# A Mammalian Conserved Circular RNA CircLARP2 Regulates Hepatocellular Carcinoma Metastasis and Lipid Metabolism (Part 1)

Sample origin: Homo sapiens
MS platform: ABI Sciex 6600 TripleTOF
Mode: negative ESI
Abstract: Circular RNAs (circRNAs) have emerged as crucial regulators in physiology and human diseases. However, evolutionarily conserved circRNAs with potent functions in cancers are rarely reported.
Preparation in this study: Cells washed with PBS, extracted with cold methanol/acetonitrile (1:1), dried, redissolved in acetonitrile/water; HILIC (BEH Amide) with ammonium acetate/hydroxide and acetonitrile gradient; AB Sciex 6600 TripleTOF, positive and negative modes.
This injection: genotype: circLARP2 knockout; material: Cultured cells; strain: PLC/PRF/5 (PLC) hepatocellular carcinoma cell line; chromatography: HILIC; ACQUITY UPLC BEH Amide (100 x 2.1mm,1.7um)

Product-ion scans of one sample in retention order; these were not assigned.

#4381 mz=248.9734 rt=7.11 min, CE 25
| mz | rel. int. |
| ---: | ---: |
| 112.9849 | 1000 |
| 248.9740 | 748 |
| 180.9124 | 97 |
| 180.9242 | 36 |

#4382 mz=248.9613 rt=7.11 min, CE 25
| mz | rel. int. |
| ---: | ---: |
| 112.9849 | 1000 |
| 180.9122 | 92 |
| 180.9238 | 38 |

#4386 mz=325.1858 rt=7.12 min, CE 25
| mz | rel. int. |
| ---: | ---: |
| 325.1842 | 1000 |
| 189.0081 | 359 |
| 301.9008 | 87 |
| 126.9044 | 73 |
| 146.9607 | 66 |
| 288.1556 | 59 |
| 279.8568 | 59 |
| 174.9557 | 55 |
| 236.9362 | 50 |
| 257.0020 | 45 |
| 113.0087 | 44 |

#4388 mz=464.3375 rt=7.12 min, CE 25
| mz | rel. int. |
| ---: | ---: |
| 396.3493 | 1000 |
| 191.9465 | 222 |
| 174.9557 | 122 |
| 464.3340 | 107 |
| 243.2711 | 83 |
| 161.9194 | 75 |
| 146.8550 | 72 |

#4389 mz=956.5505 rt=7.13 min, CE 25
| mz | rel. int. |
| ---: | ---: |
| 112.9848 | 1000 |
| 616.2220 | 114 |
| 215.2103 | 106 |
| 757.4648 | 104 |
| 233.8643 | 104 |
| 123.1429 | 92 |

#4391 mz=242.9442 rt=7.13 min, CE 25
| mz | rel. int. |
| ---: | ---: |
| 174.9559 | 1000 |
| 146.9608 | 286 |

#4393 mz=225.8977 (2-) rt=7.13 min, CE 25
| mz | rel. int. |
| ---: | ---: |
| 141.9122 | 1000 |
| 123.9010 | 500 |
| 183.9139 | 271 |
| 214.3880 | 261 |
| 127.7705 | 129 |
| 136.9096 | 119 |
| 221.5707 | 107 |
| 114.4692 | 94 |
| 228.5361 | 91 |
| 147.4702 | 86 |
| 139.6701 | 82 |
| 86.7300 | 82 |
| 98.7398 | 81 |

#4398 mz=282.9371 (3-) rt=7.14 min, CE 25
| mz | rel. int. |
| ---: | ---: |
| 146.9603 | 1000 |
| 214.4816 | 355 |
| 152.9780 | 338 |
| 214.9493 | 259 |
| 77.9831 | 171 |
| 484.2366 | 168 |
| 80.9432 | 163 |
| 222.0997 | 151 |
| 89.8897 | 148 |
| 301.7675 | 148 |
| 163.5145 | 129 |

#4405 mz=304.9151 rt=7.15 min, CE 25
| mz | rel. int. |
| ---: | ---: |
| 174.9559 | 1000 |
| 146.9608 | 168 |
| 304.9167 | 32 |

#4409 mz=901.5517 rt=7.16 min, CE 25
| mz | rel. int. |
| ---: | ---: |
| 901.5478 | 1000 |
| 241.0125 | 408 |
| 112.9851 | 358 |
| 152.9948 | 265 |
| 425.4169 | 247 |
| 534.4931 | 221 |

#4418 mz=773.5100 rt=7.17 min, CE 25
| mz | rel. int. |
| ---: | ---: |
| 112.9850 | 1000 |
| 142.0535 | 212 |
| 124.9062 | 212 |
| 547.4472 | 207 |
| 532.0725 | 196 |
| 414.1858 | 188 |
| 185.8477 | 177 |

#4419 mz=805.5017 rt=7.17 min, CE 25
| mz | rel. int. |
| ---: | ---: |
| 267.2346 | 1000 |
| 805.4973 | 900 |
| 327.2335 | 607 |
| 281.2508 | 262 |
| 152.9958 | 243 |
| 241.0135 | 211 |
| 283.2443 | 172 |
| 253.2219 | 153 |
| 363.7076 | 149 |
| 112.9858 | 130 |
| 218.7449 | 125 |

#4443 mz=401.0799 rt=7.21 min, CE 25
| mz | rel. int. |
| ---: | ---: |
| 112.9849 | 1000 |
| 331.1107 | 474 |
| 357.0888 | 340 |
| 214.1034 | 319 |
| 313.0994 | 232 |
| 301.9011 | 203 |
| 180.9739 | 154 |
| 264.9359 | 153 |
| 174.9539 | 135 |
| 264.8777 | 125 |
| 162.9998 | 104 |

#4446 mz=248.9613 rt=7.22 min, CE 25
| mz | rel. int. |
| ---: | ---: |
| 112.9849 | 1000 |
| 180.9094 | 108 |
| 180.9734 | 31 |

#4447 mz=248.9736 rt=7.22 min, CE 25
| mz | rel. int. |
| ---: | ---: |
| 112.9849 | 1000 |
| 248.9740 | 768 |
| 180.9094 | 87 |

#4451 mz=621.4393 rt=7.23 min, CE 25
| mz | rel. int. |
| ---: | ---: |
| 301.9012 | 1000 |
| 152.1523 | 546 |
| 192.7056 | 493 |

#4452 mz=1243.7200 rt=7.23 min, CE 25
| mz | rel. int. |
| ---: | ---: |
| 113.0239 | 1000 |
| 1197.7122 | 938 |
| 218.0422 | 655 |
| 101.0231 | 649 |
| 79.0140 | 589 |
| 510.7788 | 545 |
| 173.9738 | 495 |
| 88.8666 | 491 |

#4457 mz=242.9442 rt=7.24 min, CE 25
| mz | rel. int. |
| ---: | ---: |
| 174.9559 | 1000 |
| 146.9607 | 263 |

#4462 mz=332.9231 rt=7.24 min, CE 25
| mz | rel. int. |
| ---: | ---: |
| 112.9849 | 1000 |
| 265.1479 | 224 |
| 174.9564 | 94 |
| 180.9716 | 93 |
| 288.1660 | 57 |
| 264.9400 | 55 |
| 240.0597 | 55 |
| 152.0794 | 54 |

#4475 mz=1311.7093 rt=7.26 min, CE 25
| mz | rel. int. |
| ---: | ---: |
| 84.9101 | 1000 |
| 349.3219 | 962 |
| 837.8359 | 933 |
| 734.2644 | 908 |
| 391.0435 | 877 |
| 499.8294 | 849 |

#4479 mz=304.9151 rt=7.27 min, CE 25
| mz | rel. int. |
| ---: | ---: |
| 174.9559 | 1000 |
| 146.9608 | 174 |
| 304.9147 | 34 |

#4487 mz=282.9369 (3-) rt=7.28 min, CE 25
| mz | rel. int. |
| ---: | ---: |
| 146.9607 | 1000 |
| 214.2825 | 331 |
| 214.9485 | 247 |
| 214.3032 | 192 |
| 152.9781 | 170 |
| 309.8625 | 146 |
| 293.5676 | 145 |
| 315.3105 | 129 |
| 321.9235 | 122 |

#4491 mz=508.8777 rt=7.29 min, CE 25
| mz | rel. int. |
| ---: | ---: |
| 304.9148 | 1000 |
| 174.9562 | 442 |
| 214.6068 | 101 |
| 171.4804 | 42 |
| 94.7214 | 42 |
| 249.4048 | 39 |
| 197.2551 | 37 |
| 141.0536 | 37 |
| 223.6172 | 37 |
| 138.3355 | 36 |
| 100.4747 | 33 |
| 85.2552 | 32 |

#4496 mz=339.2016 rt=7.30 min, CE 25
| mz | rel. int. |
| ---: | ---: |
| 339.2010 | 1000 |
| 202.9650 | 98 |
| 134.9759 | 78 |

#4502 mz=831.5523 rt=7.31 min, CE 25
| mz | rel. int. |
| ---: | ---: |
| 112.9849 | 1000 |
| 241.0125 | 535 |
| 253.2183 | 494 |
| 279.2341 | 490 |
| 122.8390 | 229 |
| 152.9957 | 196 |
| 801.5471 | 194 |
| 91.9461 | 159 |
| 132.1467 | 158 |

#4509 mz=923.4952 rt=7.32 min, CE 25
| mz | rel. int. |
| ---: | ---: |
| 855.5035 | 1000 |
| 112.9849 | 316 |
| 301.2194 | 311 |
| 241.0127 | 288 |
| 255.2344 | 233 |
| 583.6035 | 184 |
| 440.3739 | 181 |
| 154.8464 | 166 |
| 155.0511 | 157 |
| 462.1168 | 156 |
| 113.1402 | 143 |

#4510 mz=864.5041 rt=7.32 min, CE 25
| mz | rel. int. |
| ---: | ---: |
| 112.9850 | 1000 |
| 787.0507 | 203 |
| 210.9441 | 146 |
| 315.9380 | 140 |
| 78.0679 | 139 |
| 167.8315 | 132 |

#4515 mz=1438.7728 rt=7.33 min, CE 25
| mz | rel. int. |
| ---: | ---: |
| 290.0895 | 1000 |
| 87.0078 | 890 |
| 1370.7806 | 457 |
| 312.0714 | 408 |
| 359.9315 | 315 |
| 274.8485 | 312 |

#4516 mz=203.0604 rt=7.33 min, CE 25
| mz | rel. int. |
| ---: | ---: |
| 161.0129 | 1000 |
| 203.0605 | 219 |
| 118.9659 | 91 |
| 114.9385 | 76 |
| 156.9989 | 71 |
| 158.9973 | 48 |

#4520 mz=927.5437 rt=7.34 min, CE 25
| mz | rel. int. |
| ---: | ---: |
| 152.9955 | 1000 |
| 927.5482 | 717 |
| 435.2563 | 488 |
| 112.9847 | 186 |
| 236.9835 | 167 |
| 134.8806 | 154 |
| 190.0960 | 151 |

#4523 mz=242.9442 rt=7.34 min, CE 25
| mz | rel. int. |
| ---: | ---: |
| 174.9559 | 1000 |
| 146.9608 | 260 |

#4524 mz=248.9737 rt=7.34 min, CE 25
| mz | rel. int. |
| ---: | ---: |
| 112.9849 | 1000 |
| 248.9740 | 823 |
| 180.9122 | 80 |
| 180.9237 | 37 |
| 180.9720 | 31 |

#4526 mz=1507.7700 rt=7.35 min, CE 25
| mz | rel. int. |
| ---: | ---: |
| 213.7610 | 1000 |
| 213.7379 | 955 |
| 1058.3074 | 562 |
| 129.3158 | 531 |
| 304.1516 | 519 |
| 542.7990 | 503 |
| 167.9452 | 457 |
| 79.7788 | 436 |

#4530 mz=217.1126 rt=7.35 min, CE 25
| mz | rel. int. |
| ---: | ---: |
| 175.0652 | 1000 |
| 148.9572 | 353 |
| 146.9612 | 264 |
| 133.0181 | 225 |
| 127.8699 | 213 |
| 148.9479 | 203 |
| 87.0079 | 186 |
| 159.8603 | 185 |
| 115.9191 | 138 |
| 156.8941 | 121 |
| 120.9530 | 115 |
| 96.9597 | 110 |
| 217.1139 | 106 |
| 184.8898 | 102 |

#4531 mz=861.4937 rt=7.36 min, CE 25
| mz | rel. int. |
| ---: | ---: |
| 301.9054 | 1000 |
| 793.5060 | 845 |
| 174.9551 | 842 |
| 255.2337 | 625 |
| 238.2714 | 587 |
| 398.4865 | 497 |
| 336.2817 | 477 |

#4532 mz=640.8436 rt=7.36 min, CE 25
| mz | rel. int. |
| ---: | ---: |
| 284.9310 | 1000 |
| 520.0197 | 711 |
| 232.9144 | 664 |
| 285.2329 | 592 |
| 174.9552 | 541 |
| 239.2168 | 503 |
| 402.9385 | 487 |

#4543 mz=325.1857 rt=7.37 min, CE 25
| mz | rel. int. |
| ---: | ---: |
| 325.1849 | 1000 |
| 189.0082 | 297 |
| 174.9550 | 59 |
| 126.9044 | 57 |
| 146.9609 | 57 |
| 301.9185 | 56 |
| 210.9502 | 55 |
| 190.2342 | 47 |

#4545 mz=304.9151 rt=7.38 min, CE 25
| mz | rel. int. |
| ---: | ---: |
| 174.9559 | 1000 |
| 146.9609 | 162 |
| 304.9145 | 33 |

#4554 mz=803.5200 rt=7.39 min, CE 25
| mz | rel. int. |
| ---: | ---: |
| 112.9848 | 1000 |
| 79.2150 | 135 |
| 170.2133 | 127 |

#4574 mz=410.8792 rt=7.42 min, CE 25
| mz | rel. int. |
| ---: | ---: |
| 301.9170 | 1000 |
| 274.9035 | 754 |
| 206.9162 | 454 |
| 206.9724 | 339 |
| 394.2747 | 247 |
| 170.1017 | 230 |

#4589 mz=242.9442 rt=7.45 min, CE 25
| mz | rel. int. |
| ---: | ---: |
| 174.9559 | 1000 |
| 146.9608 | 249 |

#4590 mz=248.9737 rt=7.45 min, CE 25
| mz | rel. int. |
| ---: | ---: |
| 112.9849 | 1000 |
| 248.9740 | 787 |
| 180.9094 | 91 |
| 180.9730 | 31 |

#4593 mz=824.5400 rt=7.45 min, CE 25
| mz | rel. int. |
| ---: | ---: |
| 301.9124 | 1000 |
| 171.1030 | 651 |
| 764.5116 | 609 |
| 255.2347 | 519 |
| 301.2197 | 375 |
| 764.6762 | 316 |
| 201.1146 | 306 |
| 112.1331 | 290 |
| 191.1264 | 284 |
| 79.8716 | 266 |
| 78.9583 | 263 |
| 184.1022 | 260 |
| 137.9219 | 246 |

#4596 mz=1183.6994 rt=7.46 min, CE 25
| mz | rel. int. |
| ---: | ---: |
| 306.0833 | 1000 |
| 717.6089 | 544 |
| 560.1439 | 499 |
| 560.0327 | 406 |
| 116.1372 | 343 |

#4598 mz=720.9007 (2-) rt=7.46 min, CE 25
| mz | rel. int. |
| ---: | ---: |
| 282.2513 | 1000 |
| 227.2026 | 920 |
| 301.9384 | 726 |
| 112.9851 | 675 |
| 1153.6818 | 645 |
| 564.2413 | 614 |
| 878.1786 | 607 |
| 92.8469 | 595 |
| 253.2176 | 586 |

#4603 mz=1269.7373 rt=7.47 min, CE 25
| mz | rel. int. |
| ---: | ---: |
| 301.9424 | 1000 |
| 113.0238 | 769 |
| 1223.7266 | 603 |
| 101.0242 | 411 |
| 161.0457 | 351 |
| 437.4677 | 238 |
| 438.2393 | 201 |
| 482.1194 | 200 |
| 258.9523 | 199 |

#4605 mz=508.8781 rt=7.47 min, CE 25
| mz | rel. int. |
| ---: | ---: |
| 304.9153 | 1000 |
| 174.9561 | 422 |
| 213.8618 | 78 |
| 301.9121 | 74 |
| 114.1168 | 46 |
| 137.0907 | 44 |
| 101.1028 | 43 |
| 189.0038 | 40 |

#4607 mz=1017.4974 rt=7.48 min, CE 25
| mz | rel. int. |
| ---: | ---: |
| 881.5322 | 1000 |
| 301.9109 | 545 |
| 281.2516 | 246 |
| 945.5428 | 154 |
| 103.0597 | 150 |
| 102.9564 | 147 |
| 75.1090 | 136 |

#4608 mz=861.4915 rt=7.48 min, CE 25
| mz | rel. int. |
| ---: | ---: |
| 255.2337 | 1000 |
| 793.5046 | 563 |
| 327.2356 | 369 |
| 301.9216 | 356 |
| 266.0689 | 157 |
| 241.8658 | 149 |
| 221.1142 | 148 |
| 617.5979 | 145 |
| 399.7346 | 140 |
| 275.9915 | 132 |

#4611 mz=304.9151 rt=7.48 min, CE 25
| mz | rel. int. |
| ---: | ---: |
| 174.9560 | 1000 |
| 146.9608 | 172 |
| 304.9156 | 39 |

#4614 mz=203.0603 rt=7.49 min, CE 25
| mz | rel. int. |
| ---: | ---: |
| 161.0129 | 1000 |
| 203.0605 | 236 |
| 118.9658 | 92 |
| 114.9381 | 65 |
| 158.9975 | 55 |
| 156.9993 | 50 |
| 175.0657 | 37 |

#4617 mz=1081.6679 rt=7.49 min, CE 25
| mz | rel. int. |
| ---: | ---: |
| 1035.6648 | 1000 |
| 101.0236 | 452 |
| 215.9244 | 385 |
| 660.0743 | 343 |
| 534.9556 | 308 |
| 388.1905 | 300 |
| 516.5476 | 295 |
| 114.8600 | 293 |

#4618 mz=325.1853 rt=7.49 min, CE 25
| mz | rel. int. |
| ---: | ---: |
| 325.1848 | 1000 |
| 189.0078 | 337 |
| 301.9202 | 193 |
| 174.9554 | 67 |
| 108.9238 | 49 |
| 142.0424 | 39 |

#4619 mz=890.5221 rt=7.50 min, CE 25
| mz | rel. int. |
| ---: | ---: |
| 112.9848 | 1000 |
| 214.1581 | 511 |
| 301.9373 | 326 |
| 301.9037 | 206 |
| 502.4911 | 155 |

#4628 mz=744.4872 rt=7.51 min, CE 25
| mz | rel. int. |
| ---: | ---: |
| 255.2334 | 1000 |
| 480.3136 | 858 |
| 281.2498 | 681 |
| 301.9452 | 662 |
| 301.9032 | 406 |
| 252.2054 | 272 |
| 717.1229 | 210 |
| 416.6757 | 196 |
| 309.0253 | 193 |
| 744.4973 | 192 |
| 434.5282 | 187 |

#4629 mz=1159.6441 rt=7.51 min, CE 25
| mz | rel. int. |
| ---: | ---: |
| 1159.6393 | 1000 |
| 301.9043 | 611 |
| 301.9433 | 557 |
| 112.9851 | 492 |
| 325.0271 | 344 |
| 1139.1936 | 319 |
| 378.2532 | 318 |
| 822.1491 | 291 |

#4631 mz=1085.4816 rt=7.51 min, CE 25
| mz | rel. int. |
| ---: | ---: |
| 881.5245 | 1000 |
| 186.9868 | 285 |
| 301.9099 | 261 |
| 605.2915 | 261 |
| 368.8997 | 246 |
| 930.9757 | 222 |

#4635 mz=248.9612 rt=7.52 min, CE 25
| mz | rel. int. |
| ---: | ---: |
| 112.9850 | 1000 |
| 180.9126 | 88 |

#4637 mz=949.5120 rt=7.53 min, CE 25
| mz | rel. int. |
| ---: | ---: |
| 881.5215 | 1000 |
| 301.9349 | 290 |
| 241.0121 | 263 |
| 328.9976 | 233 |
| 281.2500 | 162 |
| 301.2193 | 140 |
| 152.9958 | 113 |
| 417.2431 | 104 |
| 579.2974 | 103 |
| 303.2349 | 97 |
| 279.2353 | 74 |
| 332.7465 | 66 |
| 223.0020 | 63 |
| 541.7628 | 59 |

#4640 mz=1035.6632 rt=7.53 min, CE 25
| mz | rel. int. |
| ---: | ---: |
| 1035.6630 | 1000 |
| 101.0235 | 567 |
| 301.9267 | 565 |
| 89.0237 | 328 |
| 832.5734 | 303 |
| 161.0455 | 288 |
| 202.0723 | 236 |
| 119.0345 | 178 |
| 262.0948 | 178 |
| 113.0235 | 170 |
| 112.9849 | 170 |
| 508.4745 | 145 |
| 179.0547 | 143 |
| 1016.6711 | 130 |

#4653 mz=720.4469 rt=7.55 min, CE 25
| mz | rel. int. |
| ---: | ---: |
| 281.2504 | 1000 |
| 112.9848 | 960 |
| 227.2020 | 878 |
| 255.2335 | 656 |
| 282.2537 | 643 |
| 660.5215 | 633 |
| 253.2191 | 617 |
| 256.2385 | 481 |
| 228.2048 | 452 |
| 254.2222 | 318 |
| 301.9168 | 197 |

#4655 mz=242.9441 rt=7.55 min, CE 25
| mz | rel. int. |
| ---: | ---: |
| 174.9559 | 1000 |
| 146.9608 | 277 |

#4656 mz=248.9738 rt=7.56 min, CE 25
| mz | rel. int. |
| ---: | ---: |
| 248.9740 | 1000 |
| 112.9849 | 872 |
| 180.9124 | 75 |

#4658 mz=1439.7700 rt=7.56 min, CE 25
| mz | rel. int. |
| ---: | ---: |
| 290.0896 | 1000 |
| 1299.8816 | 988 |
| 583.3788 | 967 |
| 1395.4152 | 945 |
| 250.9950 | 924 |

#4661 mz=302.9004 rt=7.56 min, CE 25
| mz | rel. int. |
| ---: | ---: |
| 166.9237 | 1000 |
| 171.2207 | 180 |
| 177.9227 | 161 |

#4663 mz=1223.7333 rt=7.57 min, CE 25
| mz | rel. int. |
| ---: | ---: |
| 1223.7390 | 1000 |
| 113.0238 | 776 |
| 143.0340 | 473 |
| 161.0452 | 456 |
| 300.3383 | 440 |
| 107.0878 | 390 |

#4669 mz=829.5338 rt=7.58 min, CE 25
| mz | rel. int. |
| ---: | ---: |
| 112.9850 | 1000 |
| 701.5247 | 95 |
| 619.5812 | 68 |
| 155.8562 | 59 |
| 202.0085 | 58 |
| 170.8105 | 55 |

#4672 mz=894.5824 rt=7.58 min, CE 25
| mz | rel. int. |
| ---: | ---: |
| 848.5853 | 1000 |
| 556.4131 | 559 |
| 650.9706 | 515 |
| 195.9568 | 485 |

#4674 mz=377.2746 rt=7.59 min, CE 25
| mz | rel. int. |
| ---: | ---: |
| 225.9828 | 1000 |
| 88.4175 | 939 |
| 279.2847 | 912 |
| 310.8112 | 876 |
| 279.6251 | 798 |
| 88.5476 | 793 |
| 184.5083 | 761 |

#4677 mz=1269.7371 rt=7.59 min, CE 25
| mz | rel. int. |
| ---: | ---: |
| 222.7935 | 1000 |
| 301.9538 | 946 |
| 987.5773 | 816 |
| 497.2126 | 727 |
| 693.7593 | 714 |
| 78.8848 | 711 |
| 294.8719 | 689 |

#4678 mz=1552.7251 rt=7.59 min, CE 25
| mz | rel. int. |
| ---: | ---: |
| 218.3918 | 1000 |
| 833.4404 | 916 |
| 950.7115 | 782 |
| 361.7025 | 772 |
| 184.9135 | 753 |
| 908.1108 | 752 |
| 113.9731 | 701 |
| 130.3786 | 667 |
| 82.4919 | 651 |
| 110.9157 | 636 |

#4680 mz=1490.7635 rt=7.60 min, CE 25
| mz | rel. int. |
| ---: | ---: |
| 290.0897 | 1000 |
| 1354.7860 | 479 |
| 87.0079 | 479 |
| 312.0722 | 226 |
| 113.0240 | 158 |
| 101.0235 | 124 |
| 143.0341 | 108 |
| 100.0396 | 99 |
| 126.0557 | 94 |
| 112.1473 | 91 |
| 119.0340 | 89 |
| 273.9283 | 89 |
| 321.0338 | 85 |
| 1063.6733 | 83 |

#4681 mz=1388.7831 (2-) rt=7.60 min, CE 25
| mz | rel. int. |
| ---: | ---: |
| 1355.7964 | 1000 |
| 290.0894 | 920 |
| 1354.7905 | 892 |
| 87.0077 | 440 |
| 2455.2061 | 301 |
| 163.4046 | 300 |
| 204.2146 | 263 |
| 97.7634 | 249 |
| 265.4835 | 245 |
| 161.0578 | 218 |
| 82.3383 | 207 |

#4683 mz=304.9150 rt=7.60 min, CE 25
| mz | rel. int. |
| ---: | ---: |
| 174.9559 | 1000 |
| 146.9607 | 169 |

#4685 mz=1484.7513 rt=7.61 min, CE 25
| mz | rel. int. |
| ---: | ---: |
| 176.7790 | 1000 |
| 136.8481 | 995 |
| 163.9810 | 976 |
| 199.4195 | 924 |
| 356.0876 | 904 |

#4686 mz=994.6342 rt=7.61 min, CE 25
| mz | rel. int. |
| ---: | ---: |
| 179.0559 | 1000 |
| 161.0453 | 647 |
| 994.6263 | 625 |
| 89.0237 | 616 |
| 101.0237 | 571 |
| 221.0675 | 536 |
| 670.5313 | 478 |
| 143.0348 | 417 |
| 113.0238 | 341 |
| 119.0345 | 317 |
| 508.4767 | 206 |
| 263.0773 | 170 |
| 215.0587 | 111 |
| 636.0538 | 108 |

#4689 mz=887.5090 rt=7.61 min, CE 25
| mz | rel. int. |
| ---: | ---: |
| 281.2496 | 1000 |
| 819.5192 | 404 |
| 327.2345 | 253 |
| 283.2443 | 121 |
| 152.9952 | 82 |
| 102.9565 | 37 |

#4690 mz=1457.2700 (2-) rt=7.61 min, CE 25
| mz | rel. int. |
| ---: | ---: |
| 1354.7970 | 1000 |
| 1355.7958 | 983 |
| 345.6554 | 866 |
| 740.8101 | 843 |
| 1128.9055 | 824 |
| 812.3560 | 816 |
| 769.1002 | 812 |
| 290.0916 | 799 |
| 794.3560 | 788 |
| 134.8212 | 675 |
| 147.4621 | 667 |
| 149.4287 | 665 |
| 315.4442 | 663 |
| 88.7688 | 655 |

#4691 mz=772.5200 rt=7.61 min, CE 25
| mz | rel. int. |
| ---: | ---: |
| 253.2181 | 1000 |
| 251.2029 | 987 |
| 712.4917 | 622 |
| 277.2182 | 562 |
| 227.2026 | 448 |
| 117.9275 | 134 |
| 152.8211 | 126 |
| 253.1066 | 124 |
| 95.9538 | 122 |
| 370.6941 | 116 |
| 426.0247 | 110 |

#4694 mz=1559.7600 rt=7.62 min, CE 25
| mz | rel. int. |
| ---: | ---: |
| 290.0915 | 1000 |
| 87.0081 | 708 |
| 531.7764 | 662 |
| 245.2371 | 620 |
| 287.9129 | 619 |
| 77.2906 | 592 |
| 84.1115 | 530 |
| 106.2167 | 529 |

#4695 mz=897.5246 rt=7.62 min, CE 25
| mz | rel. int. |
| ---: | ---: |
| 112.9850 | 1000 |
| 180.9731 | 177 |
| 114.0699 | 115 |
| 161.0708 | 105 |
| 84.9625 | 94 |
| 200.9005 | 90 |
| 92.8614 | 87 |

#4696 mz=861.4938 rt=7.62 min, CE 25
| mz | rel. int. |
| ---: | ---: |
| 255.2341 | 1000 |
| 793.5098 | 799 |
| 327.2376 | 439 |
| 226.9016 | 242 |
| 141.0916 | 234 |

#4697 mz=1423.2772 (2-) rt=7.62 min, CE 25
| mz | rel. int. |
| ---: | ---: |
| 1355.7920 | 1000 |
| 290.0893 | 595 |
| 1354.7904 | 457 |
| 87.0080 | 281 |
| 1377.7789 | 256 |
| 312.0724 | 226 |
| 1064.6968 | 128 |
| 1063.6971 | 113 |
| 1376.7771 | 79 |
| 291.0941 | 69 |
| 101.0239 | 61 |
| 143.0349 | 48 |
| 89.0239 | 45 |
| 1354.4338 | 44 |

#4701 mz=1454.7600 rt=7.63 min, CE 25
| mz | rel. int. |
| ---: | ---: |
| 1334.1630 | 1000 |
| 699.8232 | 971 |
| 457.6523 | 936 |
| 77.7443 | 831 |
| 75.5161 | 734 |

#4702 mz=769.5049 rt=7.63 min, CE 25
| mz | rel. int. |
| ---: | ---: |
| 279.2344 | 1000 |
| 769.4998 | 818 |
| 281.2495 | 779 |
| 277.2187 | 724 |
| 255.2352 | 342 |
| 274.7559 | 234 |
| 436.9711 | 231 |
| 149.9400 | 225 |
| 95.8990 | 223 |

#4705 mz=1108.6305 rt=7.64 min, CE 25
| mz | rel. int. |
| ---: | ---: |
| 112.9852 | 1000 |
| 301.9042 | 732 |
| 1016.6196 | 429 |
| 661.3620 | 329 |
| 706.0668 | 323 |
| 127.9346 | 313 |
| 138.0630 | 294 |

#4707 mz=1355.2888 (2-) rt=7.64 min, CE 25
| mz | rel. int. |
| ---: | ---: |
| 290.0892 | 1000 |
| 87.0079 | 433 |
| 1063.6951 | 121 |
| 1064.6970 | 120 |
| 291.0921 | 104 |
| 101.0236 | 97 |
| 113.0237 | 75 |
| 100.0395 | 74 |
| 142.0505 | 74 |
| 89.0236 | 69 |
| 119.0343 | 62 |
| 143.0345 | 61 |
| 126.0554 | 59 |
| 860.6151 | 57 |

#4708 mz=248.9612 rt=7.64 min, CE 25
| mz | rel. int. |
| ---: | ---: |
| 112.9849 | 1000 |
| 180.9122 | 83 |

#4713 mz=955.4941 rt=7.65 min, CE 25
| mz | rel. int. |
| ---: | ---: |
| 281.2492 | 1000 |
| 819.5167 | 617 |
| 327.2349 | 350 |
| 283.2449 | 144 |
| 102.9561 | 140 |
| 654.5762 | 110 |
| 736.1641 | 103 |
| 436.1838 | 100 |
| 112.9846 | 95 |
| 792.3640 | 94 |
| 725.0880 | 91 |
| 455.8475 | 82 |

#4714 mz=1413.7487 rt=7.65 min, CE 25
| mz | rel. int. |
| ---: | ---: |
| 290.0902 | 1000 |
| 87.0080 | 852 |
| 1239.1630 | 658 |
| 774.1077 | 601 |
| 369.1349 | 548 |

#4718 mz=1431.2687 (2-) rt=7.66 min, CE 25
| mz | rel. int. |
| ---: | ---: |
| 362.0507 | 1000 |
| 793.6349 | 880 |
| 290.0891 | 866 |
| 167.3316 | 853 |
| 359.3321 | 815 |
| 384.9729 | 810 |
| 232.3727 | 729 |
